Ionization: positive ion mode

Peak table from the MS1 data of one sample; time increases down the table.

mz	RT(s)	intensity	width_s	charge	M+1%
128.950	93	3.3e1	10	-	-
129.019	93	3.1e1	3	-	-
735.050	94	3.7e1	3	-	-
334.005	95	8.0e1	10	-	-
292.079	96	1.4e2	15	-	-
318.036	96	8.3e1	8	-	-
304.037	96	3.3e1	8	-	-
350.047	97	3.5e1	13	-	-
332.993	97	8.3e1	6	-	-
723.043	97	5.4e1	11	-	-
735.040	98	7.1e1	7	-	-
833.008	98	6.3e1	7	-	-
722.048	98	4.8e1	8	-	-
803.041	98	8.4e1	7	1	35
849.024	98	8.0e1	8	-	-
699.133	98	6.7e1	8	-	-
870.967	98	6.1e1	10	1	56
693.066	98	3.9e1	4	-	-
869.954	99	4.9e1	5	-	-
443.964	99	1.4e2	12	-	-
850.033	99	1.1e2	7	1	39
427.985	99	6.5e1	7	-	-
753.042	99	5.2e1	6	1	51
752.046	99	4.9e1	9	-	-
835.007	99	4.3e1	8	-	-
387.940	100	1.1e2	18	-	-
737.073	100	6.2e1	7	1	28
442.962	100	4.9e1	6	-	-
363.001	100	1.1e2	17	1	40
386.936	100	9.2e1	5	-	-
390.050	100	9.0e1	4	-	-
357.979	100	6.5e1	6	1	20
832.003	100	5.0e1	8	-	-
442.969	100	3.0e1	6	-	-
443.967	101	1.4e2	5	1	26
228.963	101	4.8e1	4	-	-
211.962	101	5.7e1	7	-	-
872.961	101	3.3e1	6	-	-
308.089	102	4.8e1	3	-	-
141.958	106	1.2e2	71	-	-
130.049	107	5.9e1	4	-	-
277.057	107	3.8e1	4	-	-
277.060	109	3.5e1	4	-	-
128.950	109	5.8e1	15	-	-
186.954	110	4.1e1	10	-	-
322.100	111	5.4e1	4	-	-
482.102	112	3.7e1	5	-	-
484.110	113	8.2e1	4	-	-
613.154	113	9.9e1	3	-	-
308.081	113	9.0e1	4	-	-
165.053	114	1.2e2	4	-	-
136.074	114	6.3e1	3	-	-
147.042	114	3.0e1	5	-	-
241.155	115	4.1e1	4	-	-
241.148	118	4.7e1	3	-	-
414.152	118	4.3e1	3	-	-
265.083	118	1.1e2	3	-	-
160.079	119	4.3e1	3	-	-
425.019	119	3.7e1	4	-	-
372.110	119	5.1e1	4	-	-
505.982	119	3.7e1	3	-	-
130.009	119	3.5e1	15	-	-
307.080	120	3.1e1	5	-	-
138.091	121	6.8e1	4	-	-
473.208	121	5.6e1	3	-	-
158.001	122	7.7e1	30	-	-
186.956	123	4.6e1	12	-	-
457.984	124	5.7e1	4	-	-
144.047	124	3.1e1	5	-	-
140.034	125	4.3e1	3	-	-
306.098	125	4.2e1	4	-	-
324.106	125	4.1e1	3	-	-
162.057	125	6.5e1	4	-	-
102.012	127	3.1e1	7	-	-
130.965	127	6.5e1	27	-	-
158.960	129	1.4e2	30	-	-
113.963	129	1.1e2	31	-	-
186.958	129	4.4e1	3	-	-
128.951	130	7.2e1	15	-	-
342.133	130	7.1e1	2	-	-
229.152	131	4.2e1	5	-	-
124.038	131	9.5e1	3	-	-
130.006	131	3.7e1	12	-	-
186.954	132	4.4e1	3	-	-
426.971	133	7.0e1	5	-	-
428.969	133	4.1e1	4	-	-
1144.110	134	1.0e2	4	-	-
684.172	134	3.9e1	3	-	-
706.092	134	3.0e1	4	-	-
689.091	134	1.4e2	3	-	-
721.064	134	1.4e2	5	1	39
960.233	134	1.2e2	3	-	-
1041.202	134	1.0e2	3	1	85
1120.152	134	8.9e1	2	1	43
931.049	134	8.0e1	4	1	33
1064.153	134	7.0e1	4	-	-
145.048	134	5.9e1	4	-	-
587.178	134	5.2e1	3	-	-
785.055	134	4.8e1	4	-	-
479.048	134	4.3e1	5	-	-
1415.244	134	3.7e1	3	-	-
1057.224	134	3.3e1	3	-	-
801.017	134	3.0e1	4	-	-
332.054	135	1.4e2	5	-	-
705.097	135	1.0e2	4	-	-
1467.167	135	7.5e1	3	1	72
412.000	135	5.3e1	5	-	-
1224.142	135	5.1e1	4	-	-
132.379	135	4.7e1	2	-	-
1146.084	135	4.0e1	5	-	-
456.145	135	3.4e1	2	-	-
720.059	135	1.0e2	5	-	-
609.096	135	6.3e1	4	-	-
1098.104	135	5.4e1	4	-	-
1145.103	135	4.5e1	3	-	-
851.092	135	3.8e1	4	-	-
348.012	136	1.4e2	6	-	-
426.965	136	4.4e1	4	-	-
429.971	136	6.8e1	4	-	-
350.015	136	3.6e1	4	-	-
318.055	137	1.1e2	6	-	-
130.967	140	5.5e1	7	-	-
186.957	140	3.8e1	5	-	-
178.124	141	7.8e1	3	-	-
386.126	142	1.0e2	2	1	19
224.075	142	9.6e1	4	-	-
439.033	142	3.9e1	3	-	-
146.059	142	1.3e2	3	-	-
174.092	142	8.2e1	3	-	-
519.994	142	3.5e1	3	-	-
186.956	143	5.3e1	16	-	-
208.063	144	4.8e1	4	-	-
709.154	146	1.5e2	2	-	-
397.020	146	1.3e2	3	-	-
365.083	146	1.2e2	3	-	-
117.036	146	1.1e2	3	-	-
396.011	146	1.0e2	4	-	-
192.062	146	9.3e1	3	1	16
577.061	146	9.1e1	2	-	-
163.041	146	8.5e1	4	-	-
367.061	146	6.8e1	5	-	-
197.044	146	6.1e1	5	-	-
530.141	147	4.4e1	2	-	-
143.036	147	3.7e1	5	-	-
135.043	147	3.4e1	5	-	-
125.023	147	5.0e1	3	-	-
357.992	147	4.9e1	2	-	-
322.102	147	4.3e1	3	-	-
138.056	148	6.8e1	4	-	-
329.048	148	4.0e1	4	-	-
130.007	148	4.1e1	13	-	-
128.951	150	7.1e1	46	-	-
127.037	151	8.2e1	3	-	-
311.069	152	7.5e1	3	-	-
109.028	152	3.1e1	4	-	-
167.089	154	1.4e2	4	-	-
131.049	154	5.5e1	3	-	-
121.083	154	1.0e2	3	-	-
485.205	154	7.6e1	3	-	-
149.058	154	4.6e1	3	-	-
103.054	154	3.0e1	3	-	-
358.087	155	5.0e1	4	-	-
141.958	157	9.7e1	63	-	-
384.111	159	1.3e2	3	-	-
158.079	159	1.2e2	5	-	-
358.086	159	5.8e1	4	-	-
162.054	161	5.3e1	3	-	-
102.013	161	3.5e1	20	-	-
220.114	162	1.5e2	3	-	-
253.065	165	5.0e1	3	-	-
415.115	165	4.2e1	3	-	-
113.963	167	1.3e2	63	-	-
111.977	167	3.1e1	4	-	-
111.019	167	5.5e1	12	-	-
174.969	169	3.9e1	3	-	-
424.098	169	4.6e1	2	-	-
533.020	169	3.9e1	3	-	-
225.074	169	3.5e1	2	-	-
170.099	170	5.8e1	3	-	-
518.042	170	3.6e1	4	-	-
355.112	172	4.7e1	2	-	-
308.112	176	1.5e2	3	-	-
362.030	176	9.6e1	4	-	-
695.182	176	5.8e1	3	-	-
290.101	176	5.8e1	3	-	-
364.030	176	3.8e1	2	-	-
483.012	176	3.4e1	4	-	-
363.029	176	3.0e1	2	-	-
441.987	176	1.0e2	3	1	31
332.069	176	8.9e1	3	-	-
102.011	177	3.6e1	20	-	-
284.991	179	4.2e1	3	-	-
244.973	180	3.9e1	2	-	-
158.001	180	9.7e1	63	-	-
102.015	180	4.4e1	7	-	-
130.007	181	5.5e1	51	-	-
298.092	184	5.4e1	3	-	-
395.008	185	8.8e1	3	-	-
180.049	185	8.2e1	2	-	-
446.013	185	7.9e1	2	-	-
